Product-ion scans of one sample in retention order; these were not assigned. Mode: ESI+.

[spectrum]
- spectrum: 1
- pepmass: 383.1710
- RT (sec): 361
#m/z,интенсивность %
383.1671,100.0
381.1971,67.1
368.1985,54.6
367.1964,69.8
341.9451,46.7
341.2205,44.8
336.1298,48.0
324.0967,42.8
303.0225,49.4
302.1430,78.3
293.0508,58.6
261.0406,44.8
255.1038,50.0
219.0175,44.1
213.1042,42.1
184.2095,42.8
163.0734,42.8
147.0275,45.4

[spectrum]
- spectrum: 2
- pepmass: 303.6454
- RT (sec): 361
#m/z,интенсивность %
240.0981,82.6
237.0808,13.6
212.2389,18.1
184.0739,100.0
180.9564,14.9
166.0623,15.4
162.9453,25.2
159.1183,12.1
152.0221,15.6
137.0290,13.3
131.0828,13.8
124.9994,31.8
123.1160,14.3
119.0864,17.4
112.9905,16.7
104.1056,17.1
98.9855,12.8
91.0556,24.4

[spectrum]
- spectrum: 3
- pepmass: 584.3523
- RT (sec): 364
#m/z,интенсивность %
563.3726,4.5
531.2545,3.6
527.2880,8.9
526.2841,43.3
525.2796,100.0
503.1931,3.8
483.2576,3.5
482.2555,6.3
481.2636,6.2
425.2625,7.8
367.1967,5.6
323.1623,4.1
302.2117,3.6
212.1495,3.6
205.0843,4.6
184.0730,7.6
171.1104,3.7
104.1072,10.6

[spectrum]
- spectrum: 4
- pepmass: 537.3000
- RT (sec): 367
#m/z,интенсивность %
537.3035,100.0
535.2925,8.0
510.6904,6.1
401.2175,5.2
349.2071,5.5
319.1997,5.5
317.1372,5.2
315.1981,5.4
312.0930,7.5
299.1720,5.4
276.1499,6.5
275.0410,6.2
209.1311,5.3
196.0907,5.3
157.1019,5.6
156.0336,5.3
155.0904,6.1
104.1079,9.6

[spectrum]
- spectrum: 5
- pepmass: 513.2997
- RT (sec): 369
#m/z,интенсивность %
513.3019,100.0
261.2195,53.0
234.1206,19.3
201.1278,20.2
187.1526,27.4
177.1663,32.7
175.1499,23.2
173.1312,45.2
164.1538,18.5
163.1075,18.5
149.1303,31.0
135.1161,27.1
133.1019,32.7
126.0660,18.5
123.1138,19.6
121.0994,27.1
107.1032,19.9
104.1066,32.4

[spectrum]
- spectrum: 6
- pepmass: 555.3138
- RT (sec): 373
#m/z,интенсивность %
518.3270,14.2
495.3149,13.8
480.3310,13.3
467.8172,12.7
467.2234,12.9
459.2472,20.6
433.3771,12.5
359.2038,14.4
339.1797,13.3
296.9561,13.8
290.1562,45.2
289.1564,100.0
248.1557,15.1
239.1751,14.4
233.0918,50.3
177.0312,12.7
125.0914,13.5
104.1065,21.9

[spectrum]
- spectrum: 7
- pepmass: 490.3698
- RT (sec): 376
#m/z,интенсивность %
490.3698,100.0
432.7968,10.9
417.2233,10.3
401.1974,12.0
383.1639,18.8
365.9524,13.6
358.1405,12.2
353.2163,11.1
310.0956,11.3
179.1115,10.9
158.9657,15.3
153.0844,10.1
149.0922,11.1
141.0344,13.0
133.1017,10.7
132.1012,30.7
128.0782,10.3
104.1067,59.6

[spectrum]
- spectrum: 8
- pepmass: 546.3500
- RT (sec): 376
#m/z,интенсивность %
543.2968,12.3
529.3528,15.6
485.2585,20.7
423.1793,13.0
401.1934,12.5
363.2803,11.9
331.1748,13.0
321.0404,14.1
275.0691,12.1
259.1756,14.3
229.0416,14.7
185.0765,19.6
184.0729,100.0
172.9479,14.7
155.0160,14.9
125.0045,16.7
106.0532,11.6
104.1049,12.7

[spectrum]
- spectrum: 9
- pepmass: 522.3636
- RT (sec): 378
#m/z,интенсивность %
510.2766,6.6
453.2302,7.2
393.2331,6.3
361.0276,6.4
351.2144,7.6
339.2908,7.4
325.1005,6.6
321.2902,8.3
259.1469,7.0
258.1064,7.0
247.1627,6.3
237.1468,6.5
236.1471,31.2
223.0903,5.9
219.1072,6.5
185.0738,8.5
184.0733,100.0
130.9773,7.4

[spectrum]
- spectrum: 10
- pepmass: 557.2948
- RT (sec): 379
#m/z,интенсивность %
539.2906,5.6
358.1787,6.2
357.1747,13.0
340.1638,9.1
339.1623,28.1
314.2767,20.8
313.2735,100.0
258.2499,8.2
257.2480,13.3
244.9898,6.4
240.2390,10.3
239.2366,56.7
221.2212,8.5
137.1330,6.6
127.0384,5.7
123.1178,15.3
109.0998,18.5
95.0873,8.2

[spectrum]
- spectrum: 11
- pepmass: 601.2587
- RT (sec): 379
#m/z,интенсивность %
601.2617,100.0
363.2492,7.6
340.2391,8.8
323.1935,7.8
299.1961,9.4
289.1530,10.0
271.1754,8.3
270.1637,8.2
249.1601,10.9
221.1371,7.4
207.1127,14.4
197.1375,9.3
187.1517,8.7
172.1193,8.4
171.1182,8.9
145.1000,10.9
117.0667,7.3
95.0826,14.8

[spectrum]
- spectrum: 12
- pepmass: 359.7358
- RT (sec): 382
#m/z,интенсивность %
326.1170,21.8
291.0765,23.3
279.1844,22.4
273.1153,55.2
271.1691,30.6
270.1633,53.3
261.1579,83.6
239.1258,22.1
228.9791,38.5
210.9688,52.1
209.1111,28.2
192.9559,100.0
184.0741,67.3
167.0452,24.9
149.0316,23.9
147.1209,23.6
130.0249,22.1
104.1062,33.6

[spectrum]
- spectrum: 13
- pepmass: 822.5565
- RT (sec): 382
#m/z,интенсивность %
505.3409,16.7
504.3383,100.0
482.3539,10.1
480.7847,5.1
479.2999,5.4
476.2268,5.5
473.2262,5.0
460.2816,10.5
449.2422,5.0
446.2914,6.7
445.2663,11.2
439.2836,5.0
438.2941,14.2
431.2686,5.0
427.1849,5.0
379.1624,5.8
184.0718,6.4
104.1080,7.3

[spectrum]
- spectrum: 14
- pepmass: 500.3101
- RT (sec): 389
#m/z,интенсивность %
500.3113,45.2
445.2625,4.9
289.1554,6.5
280.0895,4.2
261.0695,6.3
260.0687,27.8
223.9621,4.3
205.0463,9.7
204.0421,32.6
185.0802,4.5
182.0273,5.4
181.0268,15.9
167.1094,4.5
139.0163,4.0
125.0000,11.0
124.0754,52.5
107.0683,13.5
106.0645,100.0

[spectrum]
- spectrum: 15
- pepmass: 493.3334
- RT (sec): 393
#m/z,интенсивность %
491.3733,8.9
419.1775,8.0
314.2787,22.5
313.2734,100.0
305.1636,8.5
275.2577,7.7
251.1995,8.6
240.2387,13.2
239.2372,65.6
221.0914,9.0
151.1454,12.6
137.1337,11.7
132.0981,7.5
109.1019,19.1
101.0735,7.6
97.1025,9.4
96.0905,8.8
95.0854,13.5

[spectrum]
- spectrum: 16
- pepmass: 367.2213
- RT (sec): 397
#m/z,интенсивность %
353.1305,42.8
347.2610,48.9
331.1533,39.5
292.2625,41.1
268.1982,40.6
252.2225,37.8
231.1307,43.9
227.0433,39.5
195.0276,44.4
182.1086,52.8
180.1160,45.6
173.1327,39.5
161.0981,41.7
157.0994,51.7
143.0839,51.1
121.1000,65.6
117.0709,100.0
105.0684,63.3

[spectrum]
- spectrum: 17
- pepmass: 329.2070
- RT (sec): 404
#m/z,интенсивность %
253.1905,22.2
228.9152,19.8
217.0089,22.2
213.1650,22.7
195.1178,20.1
171.1163,21.0
161.1334,24.2
159.1163,42.6
157.0995,38.2
145.0986,100.0
143.0801,33.8
134.0988,21.3
133.1000,28.0
131.0865,55.1
129.0673,26.2
119.1298,23.0
117.0696,58.0
96.0885,21.3

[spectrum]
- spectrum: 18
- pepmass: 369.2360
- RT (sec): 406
#m/z,интенсивность %
331.0298,28.5
324.3293,100.0
324.2612,29.0
301.0853,31.1
275.1552,29.5
267.0975,29.5
253.1461,28.5
158.1212,32.1
157.0982,53.4
147.1183,28.0
145.1001,33.7
144.0400,38.9
134.0977,33.2
130.0746,34.2
121.0905,33.7
107.0887,31.1
101.0594,34.7
91.0528,38.3

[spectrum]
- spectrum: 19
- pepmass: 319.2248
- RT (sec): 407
#m/z,интенсивность %
275.1542,43.9
184.0718,37.0
171.0773,24.2
171.0323,20.6
168.0446,20.3
157.0978,26.3
147.0815,37.3
143.0889,29.0
133.1011,41.5
133.0645,26.0
131.0822,33.1
130.0770,20.0
121.1038,20.3
121.0608,32.8
119.0850,29.0
117.0702,52.0
107.0493,100.0
103.0478,26.6

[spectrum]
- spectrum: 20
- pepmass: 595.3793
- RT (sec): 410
#m/z,интенсивность %
595.3788,100.0
457.0582,19.8
451.3198,16.6
439.4885,22.9
417.9352,17.6
396.2106,16.6
329.3233,21.9
329.2222,20.4
327.1870,20.7
323.1658,22.6
309.2133,16.6
248.1180,16.9
246.0564,17.9
243.0346,17.2
184.0701,29.8
175.1561,21.0
133.1064,22.3
121.0994,17.6

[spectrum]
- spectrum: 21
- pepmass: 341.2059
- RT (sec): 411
#m/z,интенсивность %
258.9131,11.5
237.0223,10.9
230.0639,13.9
180.9614,11.1
167.0899,13.5
165.0883,11.9
164.1180,10.5
162.9460,14.5
161.0948,12.5
159.1204,11.9
147.1181,18.0
147.0822,13.3
137.1315,10.4
137.0591,100.0
121.1006,12.3
111.0415,15.4
109.0620,11.7
105.0759,12.3

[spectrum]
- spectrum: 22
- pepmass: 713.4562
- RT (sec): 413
#m/z,интенсивность %
711.4130,3.9
533.0569,3.9
462.8969,4.1
432.1636,4.6
397.2316,4.0
382.1635,4.3
376.2226,4.8
375.2498,6.3
374.2357,23.1
373.3177,4.2
373.2340,54.9
364.2200,31.3
363.2847,3.9
363.2128,100.0
337.2397,4.0
326.2318,3.9
274.9441,4.2
267.1724,4.0

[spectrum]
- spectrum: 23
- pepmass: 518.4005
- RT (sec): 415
#m/z,интенсивность %
518.3995,100.0
501.3470,13.6
470.2256,12.4
377.1377,9.4
337.1005,10.2
312.3388,11.0
303.1814,10.8
284.1706,12.4
279.1640,9.4
274.9076,10.2
267.2633,11.2
263.0569,12.2
252.1496,9.2
149.9731,11.0
132.1009,32.3
123.1158,11.6
105.1084,9.8
104.1061,27.5

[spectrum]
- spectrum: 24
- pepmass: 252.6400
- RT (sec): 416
#m/z,интенсивность %
211.9729,37.1
192.9584,20.2
191.1062,14.3
191.0869,17.2
172.9508,30.0
161.0701,15.4
156.9420,16.2
154.9418,70.0
151.0717,13.8
138.9340,14.3
136.9311,100.0
135.1159,16.2
127.0082,16.7
121.0992,16.2
118.9187,71.3
107.9636,14.1
102.9251,30.0
97.0643,18.0

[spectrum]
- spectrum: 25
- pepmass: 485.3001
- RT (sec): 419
#m/z,интенсивность %
482.3669,6.4
454.1562,6.0
446.2696,7.1
445.2675,100.0
427.2598,10.6
415.9475,6.1
403.7522,5.0
386.1573,4.9
380.1893,5.0
364.9654,5.7
359.8446,5.1
344.6511,4.8
336.6986,4.8
301.1404,5.6
294.3156,5.8
199.1679,5.5
194.9998,4.9
145.9959,8.6

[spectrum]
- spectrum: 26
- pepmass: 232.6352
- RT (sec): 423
#m/z,интенсивность %
221.1277,18.4
221.0439,15.9
209.0887,25.1
200.1028,27.3
193.0976,100.0
193.0509,15.7
184.0905,46.8
179.1403,56.5
175.0883,49.5
166.0842,32.4
160.0817,16.2
154.0289,14.3
151.0402,17.3
119.1037,14.9
119.0516,14.3
110.9745,14.9
109.0625,26.8
97.1017,15.7

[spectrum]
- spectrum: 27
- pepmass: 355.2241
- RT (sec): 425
#m/z,интенсивность %
214.1614,32.6
176.1407,33.8
174.1314,36.7
171.1188,31.3
159.1163,33.8
148.1111,39.0
146.0978,35.1
145.0992,34.4
144.0882,28.8
143.0847,33.0
134.0960,100.0
131.0845,49.6
129.0708,38.4
122.0965,31.5
119.0875,45.9
117.0693,30.1
108.0800,25.1
105.0689,29.5

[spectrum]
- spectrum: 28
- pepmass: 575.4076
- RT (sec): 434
#m/z,интенсивность %
575.4125,100.0
573.3806,8.2
481.8014,7.7
467.1497,8.2
431.8161,9.4
415.2906,8.0
346.2307,10.4
341.2018,9.4
302.1395,7.7
285.0706,8.0
272.9479,7.7
269.1505,9.2
237.0834,9.7
202.1054,8.7
184.0716,8.9
181.0519,9.2
135.0790,11.0
107.9658,8.3

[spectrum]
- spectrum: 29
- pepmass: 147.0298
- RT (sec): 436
#m/z,интенсивность %
135.1069,100.0
134.1195,5.3
134.0968,64.9
132.0797,24.0
131.0616,31.2
124.0133,44.7
121.9681,20.2
120.0788,24.0
117.0622,16.8
109.0874,30.3
107.0104,18.8
106.0799,26.9
106.0029,87.0
105.0452,27.4
104.0055,26.4
93.0693,21.2

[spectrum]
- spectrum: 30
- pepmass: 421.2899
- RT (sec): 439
#m/z,интенсивность %
405.2828,13.6
404.2832,46.4
404.2365,14.7
403.2800,100.0
401.2730,13.2
385.2702,18.3
375.2832,14.0
368.1942,12.8
334.2057,12.1
332.2038,14.0
304.1595,12.1
279.0510,12.5
222.9980,16.2
183.0146,13.8
143.0862,12.3
125.0935,13.8
96.0455,12.5
91.0604,13.0

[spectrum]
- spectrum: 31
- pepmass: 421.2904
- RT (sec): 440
#m/z,интенсивность %
419.2813,8.7
405.2828,9.5
404.2848,32.1
403.2820,100.0
385.2701,13.5
378.2891,7.3
369.1878,8.6
367.1928,11.6
358.2346,8.7
345.2722,7.3
333.1983,7.3
332.1895,11.2
284.2915,7.6
206.1232,8.0
204.1134,8.7
188.9227,8.6
165.0217,7.7
127.0420,7.6

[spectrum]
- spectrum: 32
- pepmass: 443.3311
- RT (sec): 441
#m/z,интенсивность %
443.3351,100.0
417.2760,10.2
375.2658,11.4
371.2210,10.7
363.2906,8.1
348.8723,8.8
347.2238,8.5
341.0511,8.3
295.0143,10.9
285.1478,10.4
236.1344,7.9
204.1106,11.3
185.1261,9.7
179.1396,8.8
137.0988,9.2
123.1181,12.1
123.0783,8.3
91.0528,10.0

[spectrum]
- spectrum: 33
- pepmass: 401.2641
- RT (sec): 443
#m/z,интенсивность %
401.2613,23.0
399.3063,100.0
384.3648,18.9
330.2520,15.1
283.2156,21.4
259.0348,17.0
248.0834,19.2
214.9208,22.4
207.2015,19.9
188.1522,24.3
188.0485,16.1
186.1322,21.8
165.0013,20.2
160.9921,20.8
129.0179,16.4
125.0936,17.3
117.0688,15.1
107.0867,19.2

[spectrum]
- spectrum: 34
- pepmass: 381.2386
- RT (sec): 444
#m/z,интенсивность %
331.2656,53.4
323.2086,44.5
303.2648,45.2
213.1593,45.9
179.1393,43.8
176.0764,45.9
175.1081,44.5
174.1232,44.5
173.0907,47.3
159.0786,76.0
157.0993,67.8
151.1086,71.9
149.0898,44.5
133.1018,100.0
131.0845,98.6
121.1029,43.8
111.0770,46.6
109.1048,45.9

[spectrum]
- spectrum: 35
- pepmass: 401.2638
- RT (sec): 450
#m/z,интенсивность %
401.2651,30.9
399.3082,69.0
399.2491,59.4
381.2382,21.2
343.1789,18.3
342.2321,28.4
342.1851,36.0
341.3490,19.1
341.1777,100.0
311.3059,19.1
245.0833,23.0
240.1824,20.1
223.1111,18.7
219.1397,22.7
177.9723,23.0
167.0682,20.9
149.1214,21.6
125.0001,18.0

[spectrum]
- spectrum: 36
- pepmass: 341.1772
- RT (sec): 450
#m/z,интенсивность %
341.1767,100.0
289.1171,7.6
207.0984,8.5
205.0515,9.9
203.0544,8.1
202.0531,9.1
178.0254,12.4
165.0176,7.7
159.1188,9.6
149.1312,7.9
147.0798,9.0
131.0867,11.5
119.0820,19.3
118.9063,8.6
110.9742,14.3
107.0867,7.6
105.0685,9.9
105.0006,8.7

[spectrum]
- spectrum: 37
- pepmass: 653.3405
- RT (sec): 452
#m/z,интенсивность %
653.3436,100.0
636.3486,9.7
635.3411,28.4
609.3521,15.0
594.3255,10.3
593.3205,22.7
591.3434,11.5
576.3010,14.4
575.3125,35.4
561.2888,9.1
557.3033,9.0
532.3248,7.9
531.3203,7.7
501.2660,11.6
420.2015,9.8
353.1874,8.9
204.0468,7.5
175.0796,8.2

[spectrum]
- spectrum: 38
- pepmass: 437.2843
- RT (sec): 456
#m/z,интенсивность %
419.2823,22.5
404.2904,38.8
403.2796,100.0
385.2778,9.9
371.1747,8.5
358.2832,9.2
350.2052,14.2
349.2434,10.6
349.2000,43.3
334.8460,8.6
332.1946,9.9
303.9615,8.6
294.9321,10.1
266.2945,9.9
221.1144,8.5
147.0409,9.2
136.0497,10.6
133.1108,9.0

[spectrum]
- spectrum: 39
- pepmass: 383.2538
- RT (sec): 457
#m/z,интенсивность %
367.1869,71.6
341.1690,77.8
313.0816,81.5
279.9129,100.0
221.1949,79.0
201.1631,74.1
197.1008,79.0
175.1086,79.0
172.1245,72.9
171.1181,85.2
160.1240,80.2
158.0937,79.0
145.1017,71.6
143.0839,86.4
127.0644,92.6
121.0992,71.6
109.1061,70.4
95.0845,72.9

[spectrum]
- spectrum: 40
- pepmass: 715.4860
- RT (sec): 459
#m/z,интенсивность %
712.4325,8.9
535.8588,9.6
529.2729,8.9
447.2110,10.0
388.2449,11.5
385.2653,11.7
384.2610,12.0
383.2549,16.3
381.2385,9.4
381.0982,8.9
379.2172,10.7
356.2266,35.7
355.2238,100.0
305.9149,10.7
273.2242,10.7
203.1366,12.4
184.0743,8.7
109.0978,10.0

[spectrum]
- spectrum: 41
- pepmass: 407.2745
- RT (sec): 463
#m/z,интенсивность %
407.2752,100.0
405.1698,6.5
350.8679,6.1
303.1734,6.3
295.1516,17.1
281.1685,17.2
274.0870,5.7
261.1628,6.0
244.9745,7.2
244.9122,5.7
214.1397,6.1
169.0497,6.9
151.0354,5.7
149.0254,6.0
137.0547,7.3
136.0895,6.5
109.1041,14.0
104.1064,6.1

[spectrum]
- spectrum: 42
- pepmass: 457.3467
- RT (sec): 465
#m/z,интенсивность %
417.3002,69.4
417.2555,67.8
415.3065,95.2
411.2889,79.1
387.2414,85.5
371.2592,69.4
331.2094,83.9
314.2111,83.9
295.2137,100.0
261.1367,66.1
255.1002,72.6
246.8559,66.1
235.1384,66.1
229.1620,96.8
220.9402,95.2
192.9485,82.3
184.0661,67.8
107.9665,71.0

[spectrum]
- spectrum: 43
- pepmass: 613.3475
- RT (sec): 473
#m/z,интенсивность %
554.3315,60.6
553.3349,100.0
507.3220,32.2
373.2267,35.8
319.2047,48.2
263.1510,37.2
251.1394,32.5
245.1294,38.3
237.1669,42.1
223.1539,37.7
177.0549,31.7
173.1309,68.6
159.1139,37.5
157.1007,41.0
149.0943,46.3
147.1136,36.4
123.0415,35.5
105.0708,35.5

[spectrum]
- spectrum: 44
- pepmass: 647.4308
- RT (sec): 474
#m/z,интенсивность %
554.3418,13.0
545.1914,16.0
493.3500,13.2
447.3669,14.6
421.2985,13.2
395.1733,18.0
380.4266,14.2
362.2042,16.2
361.2062,34.5
345.2039,22.4
344.1971,40.9
343.1946,100.0
263.1154,13.0
253.1115,13.2
249.1629,12.8
211.1477,12.6
181.1056,12.6
144.0879,14.4

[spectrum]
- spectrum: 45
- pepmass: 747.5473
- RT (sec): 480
#m/z,интенсивность %
744.5456,13.6
623.3402,13.6
609.1371,15.6
421.2611,15.3
419.2416,17.3
413.2325,13.6
405.2375,13.6
404.2922,15.0
403.3005,17.0
387.2183,20.1
385.2724,100.0
384.8795,16.1
381.2299,15.0
375.2299,16.1
365.1263,14.5
361.1935,13.6
358.8674,15.0
171.0008,16.1

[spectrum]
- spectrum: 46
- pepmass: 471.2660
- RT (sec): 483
#m/z,интенсивность %
405.2903,26.3
403.3775,13.3
403.2765,39.4
386.2733,45.0
386.1857,15.4
385.2740,100.0
383.1373,13.3
363.2866,26.6
359.1475,14.8
351.1218,17.2
331.2659,12.7
257.0786,14.5
255.1168,14.5
222.9450,13.9
176.9784,15.1
137.1014,15.7
135.0122,23.7
123.0411,13.9

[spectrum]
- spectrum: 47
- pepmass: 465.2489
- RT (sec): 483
#m/z,интенсивность %
449.2482,19.4
448.2539,29.3
447.2424,100.0
437.2446,15.2
433.2378,12.9
431.3580,16.6
422.8158,15.9
407.2387,20.3
405.2303,12.2
371.2273,18.9
363.2943,17.3
332.1672,15.0
331.2743,12.2
312.3255,13.2
309.1017,21.7
269.0760,12.2
203.0150,12.2
129.0510,12.5

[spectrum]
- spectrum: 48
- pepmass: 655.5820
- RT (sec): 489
#m/z,интенсивность %
531.2992,11.3
518.3469,13.0
494.1773,14.0
453.1907,12.3
384.2682,14.8
383.2535,16.7
358.2803,13.5
341.2905,10.1
340.2957,22.9
339.2860,100.0
337.2701,26.3
337.2379,19.9
337.1414,11.6
294.2086,15.8
293.1446,11.8
278.8919,12.8
276.9345,15.8
233.1078,13.0

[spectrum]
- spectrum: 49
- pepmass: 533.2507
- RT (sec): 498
#m/z,интенсивность %
533.2507,100.0
531.3684,15.8
516.2444,47.6
515.2396,42.1
505.2702,17.1
504.2523,13.0
489.2121,16.8
465.3447,13.6
447.3034,13.6
445.3274,14.9
433.3641,13.6
432.3041,16.3
431.3131,38.6
351.8561,14.4
321.2365,14.9
261.1046,13.3
251.1457,16.8
140.0671,14.4

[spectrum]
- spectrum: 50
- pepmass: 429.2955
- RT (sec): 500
#m/z,интенсивность %
429.2910,32.7
427.2930,14.2
413.2833,8.9
412.2945,31.8
411.2861,100.0
390.3076,17.7
363.1747,9.3
360.2603,9.1
340.3459,8.9
313.2048,16.6
301.2269,10.3
285.0639,9.8
242.9475,8.9
240.1607,9.6
234.0808,10.3
218.8863,10.8
161.1307,10.0
123.0431,9.3

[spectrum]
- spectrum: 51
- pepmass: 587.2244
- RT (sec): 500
#m/z,интенсивность %
587.2274,100.0
548.2390,4.0
544.2492,4.0
543.2352,6.1
531.5142,3.3
529.2225,3.3
527.2075,9.4
511.2118,6.8
490.2515,3.8
484.2358,4.0
468.1525,4.9
301.1371,3.3
283.1284,3.6
226.9486,3.8
184.0743,4.4
176.0605,3.6
164.0721,3.5
158.9581,3.5

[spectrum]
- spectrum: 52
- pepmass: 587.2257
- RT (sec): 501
#m/z,интенсивность %
587.2275,100.0
545.2560,4.9
544.3362,5.5
544.2382,11.8
543.2339,14.9
541.4428,5.3
527.1960,15.6
512.2429,6.2
509.1891,5.4
484.2201,10.6
457.2408,5.6
455.2241,9.2
372.2302,5.3
360.9820,5.8
270.8935,5.5
250.9030,7.5
226.9531,5.5
111.1150,5.0

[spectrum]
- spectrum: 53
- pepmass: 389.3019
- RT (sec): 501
#m/z,интенсивность %
307.2285,22.7
303.2301,20.2
234.9496,20.7
228.9452,16.2
221.1237,16.5
193.1597,47.2
179.1422,100.0
177.1268,51.1
175.1507,16.8
163.1156,17.0
145.1039,21.9
142.0810,23.0
137.0938,18.8
135.0790,16.2
123.0797,25.6
109.1001,26.7
95.0845,17.6
91.0559,21.6

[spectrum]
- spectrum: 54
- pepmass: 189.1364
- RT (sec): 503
#m/z,интенсивность %
189.1364,33.8
176.0924,18.4
174.1120,17.4
172.1142,16.4
160.1045,14.4
151.0109,5.3
149.1200,100.0
146.0968,13.4
135.1016,29.4
134.0959,97.7
128.9650,16.4
120.0834,13.7
108.9046,15.4
107.0703,10.7
106.9030,13.0
96.9351,11.0

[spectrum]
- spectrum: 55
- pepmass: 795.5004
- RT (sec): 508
#m/z,интенсивность %
780.5518,13.8
617.1660,13.6
559.4142,11.5
453.9620,11.1
437.2095,11.3
395.1736,12.1
381.2761,11.1
331.2251,20.2
267.2162,13.2
262.9348,11.7
203.1708,11.5
184.0727,100.0
161.1336,12.9
159.1190,12.3
141.0701,13.2
135.0537,12.5
126.1018,14.0
121.0612,11.3

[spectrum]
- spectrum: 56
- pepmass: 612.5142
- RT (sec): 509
#m/z,интенсивность %
612.5168,100.0
609.1978,10.7
545.3594,14.3
526.2930,9.9
432.8597,10.1
382.0591,11.8
356.2906,10.3
323.1591,8.9
307.2013,13.4
297.2087,38.4
257.2464,11.4
254.1006,10.1
251.1873,9.9
251.1273,13.6
195.1793,9.7
185.0832,10.5
181.0898,13.4
147.0824,11.6

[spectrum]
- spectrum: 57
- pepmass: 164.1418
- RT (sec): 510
#m/z,интенсивность %
164.1385,7.6
150.1245,8.1
149.1174,12.1
148.1125,9.6
147.0823,4.1
146.0751,6.9
136.9825,3.8
136.1080,7.3
135.1039,100.0
134.1184,6.8
134.0952,55.7
133.0858,12.6
121.0841,9.6
120.0802,9.4
106.0062,9.1
105.0596,8.6

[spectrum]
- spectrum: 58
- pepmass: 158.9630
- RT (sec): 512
#m/z,интенсивность %
146.0836,100.0
145.0787,40.4
131.1597,13.0
130.9524,11.3
119.0604,17.5
91.0530,12.3

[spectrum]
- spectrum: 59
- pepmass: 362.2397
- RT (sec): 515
#m/z,интенсивность %
362.2386,100.0
346.1418,13.4
331.2617,10.9
277.1428,13.1
263.2024,11.9
206.0429,15.1
183.0524,11.6
180.1440,11.4
180.1266,13.9
179.1428,26.0
149.0245,21.8
138.9083,14.9
131.0798,10.6
123.1137,12.4
123.0817,24.3
119.0885,13.9
104.9881,12.6
72.9473,11.4

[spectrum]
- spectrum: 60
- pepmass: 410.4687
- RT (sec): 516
#m/z,интенсивность %
410.4698,100.0
341.2273,5.7
302.8488,6.8
297.1887,6.5
296.1398,7.6
289.0964,5.2
281.1625,5.8
271.1980,6.3
242.2880,12.8
237.1047,7.2
206.1027,8.3
205.0896,10.4
184.0741,12.2
150.1266,16.1
136.0405,6.4
127.0733,6.9
124.0827,6.5
93.0749,6.0

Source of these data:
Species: Acropora yongei
Acquired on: maXis
This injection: extract: 70% methanol; method: C18 UPLC, positive ESI, maXis Q-TOF; material: coral tissue extract
Data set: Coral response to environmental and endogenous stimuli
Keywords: coral, bleaching, growth, ontogeny
